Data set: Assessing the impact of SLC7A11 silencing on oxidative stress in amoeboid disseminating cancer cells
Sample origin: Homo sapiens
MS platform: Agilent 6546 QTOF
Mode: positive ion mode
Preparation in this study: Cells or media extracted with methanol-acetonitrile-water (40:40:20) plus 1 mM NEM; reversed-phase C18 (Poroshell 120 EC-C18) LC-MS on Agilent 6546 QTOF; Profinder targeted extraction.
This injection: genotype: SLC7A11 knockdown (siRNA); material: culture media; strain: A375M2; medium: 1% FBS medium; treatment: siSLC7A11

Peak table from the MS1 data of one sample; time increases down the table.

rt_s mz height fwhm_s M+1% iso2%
460 489.119 1.0e4 9 - -
460 233.057 1.0e4 11 - -
460 131.992 9.0e3 9 - -
460 199.070 8.6e3 15 - -
460 182.099 7.9e3 13 - -
460 112.020 7.8e3 13 - -
460 118.016 7.8e3 10 - -
460 638.179 7.6e3 7 - -
460 109.051 7.2e3 12 - -
460 342.056 7.1e3 9 - -
460 170.026 6.9e3 10 - -
460 360.078 6.7e3 11 - -
460 136.038 6.3e3 9 - -
460 402.151 6.1e3 9 - -
460 115.042 5.8e3 6 - -
461 472.110 2.1e4 8 22 17
461 333.591 1.4e4 11 36 -
461 920.171 1.3e4 10 - -
461 269.563 1.1e4 8 36 -
461 214.022 9.1e3 6 - -
461 211.105 8.3e3 12 - -
461 653.114 8.2e3 11 - -
461 324.117 8.0e3 11 - -
461 321.059 7.3e3 10 - -
461 360.073 6.8e3 8 - -
461 363.603 6.7e3 11 - -
461 114.036 6.6e3 12 - -
461 318.090 5.8e3 8 - -
462 255.132 3.5e4 6 - -
462 942.150 2.4e4 13 38 33
462 351.200 1.6e4 6 - -
462 324.153 1.5e4 5 - -
462 765.189 1.3e4 12 - -
462 725.196 1.0e4 8 - -
462 327.061 8.8e3 12 - -
462 272.159 6.8e3 7 - -
462 181.059 5.6e3 9 - -
463 411.184 2.4e4 6 22 -
463 273.142 2.3e4 10 - -
463 155.080 2.0e4 9 - -
463 498.535 1.3e4 5 36 -
463 367.123 1.3e4 7 - -
463 1134.080 1.3e4 6 - -
463 964.132 1.3e4 6 39 -
463 418.223 1.1e4 7 - -
463 330.163 1.1e4 4 - -
463 633.207 8.0e3 18 - -
463 267.095 7.0e3 5 - -
463 330.101 6.0e3 7 - -
463 391.080 5.6e3 11 - -
464 433.166 3.9e4 5 23 22
464 257.055 3.6e4 5 - -
464 289.078 2.9e4 4 - -
464 294.104 2.9e4 7 - -
464 277.077 2.5e4 9 - -
464 788.171 1.8e4 6 33 -
464 980.095 1.5e4 6 34 -
464 352.145 1.3e4 5 - -
464 410.555 1.1e4 5 - -
464 389.104 1.0e4 5 - -
464 361.106 9.2e3 7 - -
464 996.065 8.1e3 7 - -
464 168.064 7.7e3 11 - -
464 804.134 7.4e3 6 - -
464 456.104 6.6e3 11 - -
464 269.108 6.0e3 7 - -
465 279.099 2.8e4 5 - -
465 150.057 2.6e4 5 - -
465 133.031 1.2e4 5 - -
465 367.147 1.1e4 8 - -
465 104.052 1.1e4 5 - -
465 152.069 9.8e3 8 - -
465 301.081 8.5e3 5 - -
465 315.143 7.3e3 6 - -
465 216.067 7.0e3 5 - -
465 611.168 6.2e3 6 - -
465 257.039 5.9e3 9 - -
466 390.879 3.0e4 8 - -
466 176.970 2.8e4 7 - -
466 452.134 2.6e4 7 18 -
466 167.080 2.3e4 10 - -
466 384.112 1.9e4 6 24 -
466 199.053 1.1e4 8 - -
466 671.193 7.8e3 6 - -
466 204.038 7.7e3 8 - -
466 140.949 7.6e3 7 - -
466 477.108 7.4e3 5 - -
466 374.902 7.0e3 7 - -
466 109.942 6.3e3 7 - -
466 126.935 6.2e3 5 - -
466 246.933 5.8e3 10 - -
467 236.898 2.5e4 7 - -
467 169.132 2.0e4 9 - -
467 196.124 2.0e4 6 13 -
467 116.940 1.9e4 7 - -
467 102.925 1.7e4 8 - -
467 426.101 1.7e4 4 - -
467 428.826 1.4e4 7 - -
467 198.939 1.2e4 8 - -
467 302.194 1.1e4 4 - -
